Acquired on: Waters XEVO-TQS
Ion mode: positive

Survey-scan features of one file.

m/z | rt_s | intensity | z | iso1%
223.966 | 68 | 4.9e6 | - | -
165.017 | 68 | 4.7e6 | - | -
280.162 | 68 | 4.5e6 | - | -
165.913 | 71 | 6.1e6 | - | -
287.011 | 71 | 4.7e6 | - | -
294.948 | 74 | 7.5e6 | - | -
165.977 | 74 | 6.6e6 | - | -
265.185 | 74 | 5.6e6 | - | -
327.078 | 74 | 5.3e6 | - | -
151.960 | 74 | 5.3e6 | - | -
314.725 | 74 | 4.7e6 | - | -
165.209 | 74 | 4.5e6 | - | -
314.917 | 74 | 4.5e6 | - | -
300.964 | 77 | 5.3e6 | - | -
124.374 | 80 | 6.4e6 | - | -
178.842 | 80 | 5.6e6 | - | -
364.777 | 80 | 4.5e6 | - | -
351.848 | 90 | 4.8e6 | - | -
359.209 | 93 | 5.1e6 | - | -
144.536 | 93 | 4.6e6 | - | -
384.939 | 93 | 4.2e6 | - | -
145.176 | 93 | 4.1e6 | - | -
457.073 | 93 | 3.8e6 | - | -
311.461 | 96 | 5.4e6 | - | -
125.846 | 96 | 4.0e6 | - | -
354.024 | 96 | 3.9e6 | - | -
337.895 | 102 | 6.6e6 | - | -
155.096 | 102 | 5.2e6 | - | -
191.003 | 102 | 4.4e6 | - | -
338.087 | 106 | 6.5e6 | - | -
155.032 | 106 | 6.4e6 | - | -
312.421 | 106 | 6.3e6 | - | -
190.747 | 106 | 5.2e6 | - | -
191.067 | 106 | 4.4e6 | - | -
337.959 | 109 | 6.8e6 | - | -
148.632 | 109 | 5.9e6 | - | -
136.855 | 109 | 5.7e6 | - | -
155.160 | 109 | 5.0e6 | - | -
338.343 | 109 | 4.8e6 | - | -
312.997 | 112 | 7.5e6 | - | -
